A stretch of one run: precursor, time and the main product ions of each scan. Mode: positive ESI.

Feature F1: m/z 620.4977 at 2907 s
#1 543.4632 <10>
#2 561.6085 <9>
#3 562.4932 <14>
#4 564.3635 <66>
#5 565.3935 <17>
#6 575.5141 <13>
#7 585.5013 <9>
#8 601.9094 <27>
#9 602.6177 <100>
#10 603.4751 <22>

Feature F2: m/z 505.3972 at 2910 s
#1 95.0846 <43>
#2 97.1003 <45>
#3 109.1004 <82>
#4 111.1161 <40>
#5 123.1169 <100>
#6 135.1169 <40>
#7 137.0947 <56>
#8 230.7522 <36>
#9 392.2031 <51>
#10 393.2045 <97>

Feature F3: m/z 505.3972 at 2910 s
#1 365.4463 <4>
#2 407.4936 <5>
#3 445.4526 <11>
#4 447.4876 <9>
#5 448.4372 <10>
#6 449.3413 <29>
#7 486.5217 <7>
#8 487.4872 <100>
#9 488.3425 <10>
#10 497.0698 <10>

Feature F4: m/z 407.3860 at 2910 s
#1 95.0848 <58>
#2 109.1006 <87>
#3 113.0591 <100>
#4 123.1163 <91>
#5 137.0956 <39>
#6 137.1320 <84>
#7 151.1475 <68>
#8 155.1061 <39>
#9 165.1631 <33>
#10 407.3824 <60>

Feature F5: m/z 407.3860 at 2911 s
#1 225.1788 <24>
#2 239.1764 <24>
#3 253.2047 <22>
#4 267.2361 <29>
#5 281.2219 <28>
#6 295.2491 <25>
#7 309.2917 <23>
#8 323.2857 <35>
#9 361.3902 <21>
#10 389.3800 <100>

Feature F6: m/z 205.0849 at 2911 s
#1 121.0994 <35>
#2 135.0803 <44>
#3 140.0794 <35>
#4 149.1318 <48>
#5 158.8882 <36>
#6 169.1938 <32>
#7 195.7809 <28>
#8 202.9190 <32>
#9 205.0852 <100>

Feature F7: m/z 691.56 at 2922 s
#1 124.9994 <4>
#2 184.0729 <100>
#3 185.0764 <28>
#4 186.0770 <12>

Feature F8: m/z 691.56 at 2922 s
#1 184.0458 <100>
#2 185.0282 <34>
#3 186.0245 <15>
#4 635.4968 <5>
#5 673.5811 <17>

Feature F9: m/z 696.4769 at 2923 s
#1 640.5580 <3>
#2 641.4220 <17>
#3 649.4316 <13>
#4 680.4067 <100>

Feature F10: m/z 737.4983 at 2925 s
#1 184.1528 <43>
#2 199.2393 <37>
#3 281.2995 <33>
#4 283.2827 <87>
#5 284.2618 <38>
#6 482.4520 <39>
#7 483.4589 <29>
#8 552.6198 <100>
#9 596.5768 <79>
#10 719.7665 <33>

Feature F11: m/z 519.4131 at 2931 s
#1 151.1438 <5>
#2 165.2145 <4>
#3 193.1777 <3>
#4 377.3945 <4>
#5 463.3110 <18>
#6 477.3965 <7>
#7 483.5202 <7>
#8 500.5431 <3>
#9 501.5253 <100>
#10 502.4249 <8>

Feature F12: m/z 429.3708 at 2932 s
#1 163.1114 <2>
#2 165.0906 <7>
#3 173.0955 <3>
#4 201.1268 <33>
#5 219.1374 <4>
#6 341.0167 <3>
#7 352.3926 <2>
#8 359.0275 <3>
#9 373.1910 <3>
#10 429.3710 <100>

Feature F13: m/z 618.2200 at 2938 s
#1 309.3352 <12>
#2 504.4414 <8>
#3 506.1965 <9>
#4 558.6124 <12>
#5 559.6678 <18>
#6 560.6469 <10>
#7 561.4709 <9>
#8 581.7173 <8>
#9 599.6542 <100>
#10 600.6499 <57>

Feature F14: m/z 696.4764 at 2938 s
#1 184.0727 <25>
#2 221.1530 <32>
#3 363.1703 <52>
#4 364.1738 <42>
#5 472.1945 <24>
#6 527.2545 <29>
#7 528.2570 <78>
#8 584.3198 <100>
#9 592.3608 <30>
#10 640.3817 <62>

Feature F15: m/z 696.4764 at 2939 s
#1 584.3745 <4>
#2 633.5040 <4>
#3 639.5737 <5>
#4 640.4629 <38>
#5 648.5364 <31>
#6 678.6893 <7>
#7 679.5212 <100>

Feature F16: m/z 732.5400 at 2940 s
#1 184.0474 <100>
#2 185.0462 <28>
#3 186.0458 <11>

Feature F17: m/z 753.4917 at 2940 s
#1 146.9813 <52>
#2 184.0728 <100>
#3 185.0764 <9>
#4 547.4700 <10>
#5 548.4731 <13>
#6 569.4521 <19>
#7 570.4557 <26>
#8 693.4445 <4>
#9 694.4461 <6>
#10 753.5025 <4>

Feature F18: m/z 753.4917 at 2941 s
#1 184.0706 <20>
#2 364.2816 <4>
#3 569.4864 <16>
#4 570.5146 <20>
#5 612.5372 <8>
#6 693.5013 <100>
#7 694.5266 <88>
#8 695.6340 <7>
#9 735.8354 <10>
#10 736.5259 <5>

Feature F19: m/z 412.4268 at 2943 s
#1 90.0543 <11>
#2 300.3249 <17>
#3 301.1403 <22>
#4 310.3098 <5>
#5 338.3428 <9>
#6 338.3718 <8>
#7 351.3620 <6>
#8 356.3887 <9>
#9 384.4145 <5>
#10 394.4028 <100>

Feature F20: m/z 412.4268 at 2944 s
#1 301.1964 <4>
#2 338.3816 <8>
#3 356.3996 <6>
#4 366.4342 <3>
#5 377.3894 <14>
#6 394.4397 <100>
#7 395.4698 <23>

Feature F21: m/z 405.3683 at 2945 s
#1 293.2423 <100>
#2 294.2060 <5>
#3 387.3991 <14>

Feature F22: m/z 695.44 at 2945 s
#1 184.0727 <100>
#2 185.0764 <30>
#3 186.0769 <28>
#4 221.1530 <30>
#5 363.1705 <68>
#6 471.1910 <38>
#7 527.2534 <71>
#8 535.2947 <24>
#9 583.3165 <76>
#10 639.3789 <30>

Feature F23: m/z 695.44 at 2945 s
#1 184.0658 <3>
#2 419.2459 <8>
#3 475.2825 <9>
#4 583.3838 <12>
#5 621.4402 <5>
#6 639.4806 <100>
#7 647.5311 <80>
#8 677.5494 <8>

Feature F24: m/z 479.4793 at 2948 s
#1 109.0919 <48>
#2 111.0951 <38>
#3 123.0893 <46>
#4 125.0812 <41>
#5 151.1214 <69>
#6 165.1358 <35>
#7 193.1642 <57>
#8 423.2882 <42>
#9 443.4279 <49>
#10 461.4817 <100>

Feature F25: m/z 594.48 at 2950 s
#1 531.4485 <9>
#2 535.4260 <15>
#3 537.2963 <20>
#4 538.3291 <100>
#5 549.5806 <39>
#6 559.6310 <13>
#7 575.5353 <10>
#8 576.5706 <74>
#9 577.4878 <60>
#10 585.3534 <14>

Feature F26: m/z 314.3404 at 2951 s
#1 283.4057 <5>
#2 296.3409 <100>
#3 297.3762 <14>

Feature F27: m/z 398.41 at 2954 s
#1 268.2993 <1>
#2 296.3303 <2>
#3 326.3781 <2>
#4 338.3756 <2>
#5 352.3867 <1>
#6 354.3717 <2>
#7 368.3871 <5>
#8 370.4032 <25>
#9 380.3877 <17>
#10 398.4070 <100>

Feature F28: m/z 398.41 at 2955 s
#1 296.3678 <6>
#2 299.2667 <11>
#3 300.3695 <9>
#4 328.2996 <5>
#5 338.3380 <11>
#6 342.4223 <11>
#7 356.4335 <6>
#8 370.4180 <73>
#9 380.3797 <100>
#10 381.4064 <26>

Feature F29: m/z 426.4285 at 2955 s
#1 114.0908 <7>
#2 308.3301 <7>
#3 324.3613 <6>
#4 366.3716 <15>
#5 370.0901 <7>
#6 378.4080 <10>
#7 384.3819 <7>
#8 396.4182 <100>
#9 408.4175 <18>
#10 426.4294 <41>

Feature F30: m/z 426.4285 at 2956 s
#1 352.4291 <5>
#2 366.3479 <34>
#3 368.3648 <4>
#4 370.2903 <7>
#5 380.3874 <9>
#6 384.4330 <4>
#7 391.3966 <11>
#8 396.4588 <53>
#9 408.4495 <53>
#10 409.3723 <100>

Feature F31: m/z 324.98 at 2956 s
#1 309.9606 <100>

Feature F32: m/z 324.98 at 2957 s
#1 123.1582 <13>
#2 265.2815 <7>
#3 267.2825 <44>
#4 279.2948 <18>
#5 280.2275 <13>
#6 283.2922 <9>
#7 289.3109 <28>
#8 306.3239 <21>
#9 307.2935 <100>
#10 308.3478 <7>

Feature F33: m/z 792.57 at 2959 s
#1 184.0446 <15>
#2 605.6434 <14>
#3 606.6725 <20>
#4 607.6388 <100>
#5 612.6308 <3>
#6 651.5923 <8>
#7 774.6248 <5>

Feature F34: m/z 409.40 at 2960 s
#1 123.0709 <6>
#2 191.1945 <6>
#3 255.2413 <5>
#4 269.2607 <5>
#5 311.3865 <5>
#6 325.3594 <7>
#7 353.4056 <7>
#8 367.2550 <10>
#9 373.4401 <23>
#10 391.3953 <100>

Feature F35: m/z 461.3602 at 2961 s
#1 99.0989 <43>
#2 141.1463 <66>
#3 149.0283 <12>
#4 155.1197 <63>
#5 288.3230 <9>
#6 289.1562 <88>
#7 303.1500 <100>
#8 307.1928 <35>
#9 321.2449 <22>
#10 443.4961 <6>

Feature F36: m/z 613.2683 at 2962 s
#1 239.2595 <30>
#2 327.2981 <28>
#3 339.9947 <17>
#4 557.3845 <4>
#5 594.5818 <17>
#6 596.1069 <100>

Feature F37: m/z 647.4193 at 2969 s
#1 423.1801 <3>
#2 479.2416 <15>
#3 535.3159 <25>
#4 591.3835 <100>
#5 629.5880 <5>

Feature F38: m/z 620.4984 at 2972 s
#1 308.1833 <48>
#2 313.3788 <16>
#3 564.4492 <18>
#4 565.4653 <13>
#5 574.5659 <6>
#6 584.5732 <9>
#7 585.5467 <6>
#8 601.5798 <17>
#9 602.5639 <100>
#10 603.4535 <19>

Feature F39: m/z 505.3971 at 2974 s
#1 225.2273 <5>
#2 393.3276 <8>
#3 431.4374 <6>
#4 447.4312 <16>
#5 448.3282 <21>
#6 449.3416 <68>
#7 459.1068 <4>
#8 469.5132 <11>
#9 487.4890 <100>
#10 488.4950 <12>

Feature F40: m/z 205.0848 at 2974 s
#1 93.0686 <35>
#2 98.9606 <37>
#3 135.0795 <56>
#4 135.1163 <100>
#5 149.1313 <89>
#6 159.0797 <61>
#7 177.0907 <76>
#8 177.1273 <59>

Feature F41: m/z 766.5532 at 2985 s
#1 146.9808 <4>
#2 184.0726 <100>
#3 185.0761 <11>
#4 264.2678 <5>
#5 341.3040 <6>
#6 567.3185 <6>
#7 605.3742 <6>
#8 625.5138 <11>
#9 647.4189 <5>
#10 661.4344 <6>

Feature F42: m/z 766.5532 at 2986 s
#1 184.0628 <8>
#2 375.2543 <13>
#3 543.5033 <5>
#4 579.6249 <5>
#5 581.5942 <15>
#6 625.5482 <100>
#7 679.4254 <54>
#8 707.5201 <12>
#9 748.6064 <26>
#10 749.4662 <40>

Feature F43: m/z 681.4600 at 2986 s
#1 495.2560 <16>
#2 497.2705 <14>
#3 512.2623 <19>
#4 513.2653 <25>
#5 550.3146 <34>
#6 551.3173 <79>
#7 569.3288 <24>
#8 606.3772 <21>
#9 607.3797 <100>
#10 663.4427 <48>

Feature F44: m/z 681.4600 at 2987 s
#1 568.3969 <5>
#2 569.3792 <11>
#3 607.4512 <7>
#4 609.4387 <8>
#5 624.4325 <22>
#6 625.4122 <98>
#7 626.0217 <3>
#8 663.4844 <100>
#9 664.2184 <4>

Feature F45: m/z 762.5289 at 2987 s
#1 95.0848 <6>
#2 135.1165 <3>
#3 184.0726 <100>
#4 185.0764 <3>
#5 199.1685 <5>
#6 237.2204 <4>
#7 309.2776 <5>
#8 311.2566 <3>
#9 577.5161 <44>
#10 621.4849 <30>

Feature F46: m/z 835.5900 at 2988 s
#1 133.0853 <8>
#2 184.0726 <48>
#3 185.0770 <6>
#4 199.1685 <10>
#5 227.1998 <100>
#6 255.2310 <13>
#7 283.2617 <9>
#8 309.2755 <3>

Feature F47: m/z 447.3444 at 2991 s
#1 141.1320 <80>
#2 149.0231 <10>
#3 289.1230 <100>
#4 307.2279 <31>
#5 429.4898 <5>
#6 430.5284 <3>
#7 431.1522 <46>

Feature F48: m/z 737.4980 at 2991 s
#1 184.1382 <23>
#2 482.5051 <16>
#3 483.5028 <8>
#4 552.4214 <100>
#5 662.8157 <7>
#6 678.5400 <33>
#7 679.5430 <31>
#8 691.6578 <12>
#9 719.6020 <10>
#10 720.5087 <7>

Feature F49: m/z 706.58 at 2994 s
#1 184.0728 <100>
#2 185.0763 <22>
#3 186.0770 <19>

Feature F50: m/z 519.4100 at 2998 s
#1 379.4013 <4>
#2 391.3699 <3>
#3 435.4038 <5>
#4 461.5091 <6>
#5 463.4162 <14>
#6 473.5556 <5>
#7 483.5315 <10>
#8 485.3728 <3>
#9 501.5014 <100>
#10 502.3651 <5>

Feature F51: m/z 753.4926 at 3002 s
#1 146.9813 <25>
#2 184.0728 <100>
#3 185.0766 <11>
#4 547.4730 <4>
#5 548.4730 <7>
#6 569.4530 <13>
#7 570.4550 <17>
#8 647.4174 <5>
#9 648.4282 <7>
#10 649.4247 <21>

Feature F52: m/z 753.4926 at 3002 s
#1 184.0391 <33>
#2 569.4784 <14>
#3 570.4960 <17>
#4 649.4984 <12>
#5 693.5148 <100>
#6 694.5264 <95>
#7 695.5513 <15>
#8 706.6502 <20>
#9 707.5423 <69>
#10 735.7050 <10>

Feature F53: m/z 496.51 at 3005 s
#1 184.1774 <5>
#2 439.4255 <8>
#3 440.2648 <29>
#4 441.2050 <8>
#5 450.5285 <5>
#6 451.5145 <5>
#7 461.4978 <3>
#8 478.4664 <69>
#9 479.4659 <100>

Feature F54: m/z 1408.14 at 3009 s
#1 686.6321 <3>
#2 703.7281 <89>
#3 704.6847 <100>
#4 705.6342 <27>
#5 717.7429 <4>
#6 718.7275 <4>
#7 886.7655 <54>
#8 887.7734 <79>
#9 888.7494 <24>

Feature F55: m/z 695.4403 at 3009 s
#1 363.2071 <3>
#2 419.2895 <10>
#3 475.3175 <15>
#4 565.3464 <3>
#5 583.3934 <8>
#6 621.4543 <7>
#7 639.4408 <83>
#8 647.5367 <100>
#9 677.5184 <10>

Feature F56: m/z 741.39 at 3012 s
#1 146.9813 <5>
#2 162.9552 <6>
#3 184.0728 <100>
#4 185.0763 <11>
#5 558.4562 <6>
#6 682.4526 <13>

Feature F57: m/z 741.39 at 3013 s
#1 184.0240 <27>
#2 185.0284 <3>
#3 558.4609 <7>
#4 600.5923 <9>
#5 678.5202 <3>
#6 681.5860 <8>
#7 682.4998 <75>
#8 696.3853 <12>
#9 722.6629 <3>
#10 724.2745 <100>

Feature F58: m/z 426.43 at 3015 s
#1 339.3546 <3>
#2 378.4201 <3>
#3 380.4060 <5>
#4 384.4594 <22>
#5 408.4519 <53>
#6 409.4122 <100>

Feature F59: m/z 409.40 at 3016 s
#1 255.1817 <6>
#2 269.2798 <9>
#3 283.2801 <9>
#4 297.3033 <8>
#5 311.3040 <8>
#6 325.3799 <11>
#7 353.2537 <8>
#8 373.3327 <15>
#9 391.3825 <100>
#10 392.3426 <9>

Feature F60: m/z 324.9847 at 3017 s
#1 125.1458 <7>
#2 139.1397 <6>
#3 213.2512 <10>
#4 227.2484 <10>
#5 255.2199 <7>
#6 267.3254 <24>
#7 280.1990 <10>
#8 289.3216 <19>
#9 293.3088 <9>
#10 307.2849 <100>

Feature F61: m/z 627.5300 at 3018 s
#1 269.2274 <6>
#2 339.3448 <10>
#3 341.3368 <100>
#4 376.3432 <3>
#5 571.4805 <3>
#6 610.1019 <16>

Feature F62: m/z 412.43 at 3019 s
#1 95.0849 <15>
#2 96.0883 <6>
#3 282.3147 <17>
#4 300.3250 <100>
#5 301.1391 <12>
#6 326.3767 <8>
#7 338.3407 <22>
#8 370.4033 <7>
#9 384.4198 <7>
#10 394.4029 <97>

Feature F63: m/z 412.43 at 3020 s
#1 282.3184 <8>
#2 300.3460 <54>
#3 301.2952 <8>
#4 352.4319 <3>
#5 370.3949 <7>
#6 393.4330 <3>
#7 394.4547 <100>
#8 395.4494 <10>

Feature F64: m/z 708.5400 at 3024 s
#1 124.9994 <4>
#2 184.0728 <100>
#3 185.0762 <25>
#4 186.0770 <10>

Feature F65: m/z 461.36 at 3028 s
#1 99.1282 <36>
#2 141.0965 <76>
#3 149.0452 <17>
#4 155.1512 <75>
#5 195.1299 <16>
#6 289.2123 <100>
#7 303.2463 <83>
#8 307.2944 <35>
#9 321.1879 <27>
#10 443.4073 <17>

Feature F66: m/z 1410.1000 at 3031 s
#1 703.7065 <59>
#2 704.7039 <26>
#3 705.9592 <11>
#4 706.6685 <72>
#5 707.5892 <28>
#6 720.6536 <7>
#7 721.6453 <4>
#8 887.7902 <3>
#9 889.6945 <100>
#10 890.6671 <38>

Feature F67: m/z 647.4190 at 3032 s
#1 479.2331 <8>
#2 535.2956 <35>
#3 591.3582 <43>
#4 647.4203 <100>

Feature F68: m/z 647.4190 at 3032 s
#1 479.3112 <4>
#2 535.3398 <12>
#3 591.4077 <100>
#4 592.0972 <4>

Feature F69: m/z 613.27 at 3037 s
#1 239.2285 <38>
#2 340.0150 <21>
#3 442.3964 <6>
#4 452.4628 <12>
#5 482.4621 <16>
#6 483.4756 <7>
#7 557.4185 <12>
#8 594.6276 <93>
#9 595.6113 <76>
#10 596.2753 <100>

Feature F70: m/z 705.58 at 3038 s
#1 184.0726 <100>
#2 185.0762 <26>
#3 186.0769 <11>

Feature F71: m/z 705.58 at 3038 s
#1 184.0541 <100>
#2 185.0593 <23>
#3 186.0397 <9>
#4 687.6365 <11>

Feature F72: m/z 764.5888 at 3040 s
#1 184.0651 <29>
#2 577.6303 <6>
#3 578.7347 <10>
#4 579.6469 <100>
#5 623.5718 <100>
#6 706.6665 <76>
#7 746.6606 <4>

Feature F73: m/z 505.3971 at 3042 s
#1 109.0707 <4>
#2 193.2008 <4>
#3 207.1377 <6>
#4 270.2754 <5>
#5 445.4300 <4>
#6 449.3492 <11>
#7 469.4196 <8>
#8 486.4926 <5>
#9 487.4482 <100>
#10 488.4602 <24>

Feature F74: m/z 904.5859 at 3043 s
#1 309.2783 <28>
#2 569.3336 <17>
#3 627.7561 <18>
#4 719.7130 <26>
#5 845.4943 <23>
#6 846.5358 <27>
#7 869.7187 <23>
#8 870.7316 <17>
#9 886.7259 <100>
#10 887.7873 <48>

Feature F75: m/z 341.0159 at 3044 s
#1 95.1008 <5>
#2 109.1341 <8>
#3 125.1572 <4>
#4 137.1099 <4>
#5 196.9902 <3>
#6 281.2962 <4>
#7 285.2918 <20>
#8 323.3184 <14>
#9 324.9650 <100>
#10 325.9514 <69>

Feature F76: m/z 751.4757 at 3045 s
#1 184.0432 <13>
#2 647.4720 <19>
#3 705.4704 <100>

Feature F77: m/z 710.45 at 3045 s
#1 184.0726 <100>
#2 185.0762 <42>
#3 186.0770 <44>
#4 187.0806 <11>

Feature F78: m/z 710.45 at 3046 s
#1 184.0759 <57>
#2 185.0629 <31>
#3 186.0614 <29>
#4 187.1383 <7>
#5 647.5324 <100>
#6 692.5098 <6>

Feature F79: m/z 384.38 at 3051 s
#1 310.3447 <8>
#2 323.3240 <8>
#3 324.3387 <8>
#4 326.3296 <18>
#5 328.3044 <51>
#6 328.9844 <7>
#7 338.3218 <26>
#8 354.4186 <100>
#9 356.3339 <38>
#10 366.3817 <97>

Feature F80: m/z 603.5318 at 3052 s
#1 95.0849 <37>
#2 97.1006 <21>
#3 109.1007 <26>
#4 121.1006 <24>
#5 123.1164 <12>
#6 135.1164 <23>
#7 149.1320 <15>
#8 247.2412 <14>
#9 265.2515 <34>
#10 603.5314 <100>

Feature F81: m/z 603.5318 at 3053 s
#1 135.1237 <7>
#2 149.1560 <6>
#3 247.2560 <24>
#4 265.2533 <100>
#5 321.2874 <29>
#6 339.2785 <7>
#7 341.3508 <11>
#8 529.5565 <20>
#9 547.5150 <10>
#10 585.5417 <43>

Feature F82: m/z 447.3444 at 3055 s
#1 99.0933 <20>
#2 141.1361 <64>
#3 142.1581 <38>
#4 148.9639 <7>
#5 289.2167 <50>
#6 290.1658 <77>
#7 307.1846 <16>
#8 308.1651 <25>
#9 431.2453 <8>
#10 432.1126 <100>

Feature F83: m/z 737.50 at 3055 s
#1 147.9673 <3>
#2 184.0725 <100>
#3 185.0761 <12>
#4 243.8405 <4>
#5 269.7866 <3>
#6 313.1521 <3>
#7 330.3137 <3>
#8 552.5060 <13>
#9 605.3717 <9>
#10 661.4349 <25>

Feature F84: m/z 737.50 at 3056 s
#1 184.0900 <28>
#2 185.0278 <6>
#3 551.4941 <9>
#4 552.5204 <84>
#5 661.5283 <5>
#6 679.4717 <100>
#7 681.5350 <7>
#8 718.8167 <7>
#9 719.7426 <12>
#10 720.8079 <8>

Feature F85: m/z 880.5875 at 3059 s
#1 184.0607 <35>
#2 637.2115 <12>
#3 695.6174 <20>
#4 697.6954 <13>
#5 820.4441 <21>
#6 821.6406 <30>
#7 844.6155 <16>
#8 845.6528 <17>
#9 862.7137 <100>
#10 863.7037 <31>

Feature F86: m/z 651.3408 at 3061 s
#1 277.2603 <8>
#2 295.2603 <70>
#3 322.0013 <36>
#4 341.2361 <3>
#5 594.3956 <10>
#6 595.3797 <41>
#7 632.4247 <4>
#8 634.1667 <100>

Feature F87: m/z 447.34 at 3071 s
#1 149.0227 <100>
#2 149.0443 <8>
#3 151.0415 <6>
#4 341.0163 <7>
#5 342.0153 <8>
#6 343.0140 <41>
#7 359.0289 <6>
#8 360.0279 <6>
#9 361.0243 <32>
#10 431.0854 <6>

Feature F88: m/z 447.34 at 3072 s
#1 85.0864 <19>
#2 99.0876 <18>
#3 141.1252 <61>
#4 149.0349 <6>
#5 289.1463 <62>
#6 307.1598 <28>
#7 431.0452 <100>

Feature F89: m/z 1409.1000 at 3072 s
#1 703.7002 <81>
#2 704.6989 <22>
#3 705.8753 <24>
#4 706.6434 <83>
#5 717.6727 <4>
#6 720.6703 <10>
#7 886.7319 <8>
#8 887.7780 <14>
#9 889.0110 <27>
#10 889.7316 <100>

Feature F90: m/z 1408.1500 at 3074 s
#1 686.6071 <3>
#2 703.6049 <82>
#3 704.6053 <100>
#4 705.5950 <26>
#5 717.7148 <3>
#6 718.6895 <4>
#7 886.6938 <51>
#8 887.7098 <75>
#9 888.6979 <24>

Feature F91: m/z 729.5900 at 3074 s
#1 184.0980 <100>
#2 546.5590 <8>
#3 669.5629 <8>
#4 670.5435 <66>
#5 711.7172 <16>

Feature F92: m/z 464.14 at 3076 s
#1 149.0447 <20>
#2 151.0402 <6>
#3 189.2304 <6>
#4 341.0149 <16>
#5 342.0158 <21>
#6 343.0146 <100>
#7 359.0281 <20>
#8 360.0277 <14>
#9 361.0247 <86>
#10 431.0859 <38>

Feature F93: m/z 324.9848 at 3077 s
#1 137.1145 <17>
#2 167.1567 <9>
#3 184.1552 <31>
#4 206.2023 <10>
#5 255.0139 <10>
#6 289.3478 <10>
#7 297.0835 <15>
#8 306.3224 <20>
#9 307.3289 <100>
#10 316.8842 <13>

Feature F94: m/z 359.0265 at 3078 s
#1 128.8437 <79>
#2 147.0608 <100>
#3 166.8399 <83>
#4 212.8151 <71>
#5 273.3119 <86>
#6 273.7672 <78>
#7 284.1089 <83>
#8 320.3676 <88>
#9 325.9658 <90>
#10 329.3220 <72>

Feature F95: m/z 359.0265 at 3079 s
#1 121.0476 <31>
#2 205.2026 <10>
#3 237.0608 <26>
#4 249.3013 <10>
#5 251.1349 <19>
#6 267.1987 <17>
#7 284.3327 <15>
#8 302.2729 <17>
#9 331.3026 <14>
#10 341.2646 <100>

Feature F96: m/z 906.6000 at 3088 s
#1 309.3094 <21>
#2 311.3806 <14>
#3 601.7001 <14>
#4 746.6649 <14>
#5 830.7939 <19>
#6 848.2404 <22>
#7 848.8793 <20>
#8 872.7274 <32>
#9 888.7885 <100>
#10 889.8026 <33>

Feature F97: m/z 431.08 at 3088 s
#1 149.0444 <23>
#2 151.0412 <8>
#3 202.1302 <8>
#4 341.0166 <18>
#5 342.0167 <21>
#6 343.0143 <100>
#7 359.0276 <13>
#8 360.0277 <13>
#9 361.0248 <75>
#10 431.0853 <28>

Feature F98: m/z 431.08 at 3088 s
#1 201.2021 <4>
#2 202.1784 <4>
#3 341.0309 <15>
#4 342.0543 <14>
#5 343.0227 <100>
#6 360.8493 <17>
#7 413.3747 <5>

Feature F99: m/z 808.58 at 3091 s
#1 184.0901 <100>
#2 185.0251 <15>
#3 186.0389 <3>
#4 227.2009 <19>
#5 255.2226 <28>
#6 283.2687 <30>

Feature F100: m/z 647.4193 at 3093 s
#1 479.2333 <7>
#2 535.2958 <56>
#3 591.3584 <100>
#4 647.4207 <88>

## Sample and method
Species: Homo sapiens
Instrument: LTQ Orbitrap Velos
Study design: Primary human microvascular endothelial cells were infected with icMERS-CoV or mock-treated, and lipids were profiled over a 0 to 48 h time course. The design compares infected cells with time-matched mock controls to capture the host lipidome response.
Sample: extract: MPLEx chloroform phase (lipids); material: primary human microvascular endothelial cells; treatment: mock infection; time: 12 h; method: lipidomics, positive mode, HSS T3 column, LTQ Orbitrap Velos
Data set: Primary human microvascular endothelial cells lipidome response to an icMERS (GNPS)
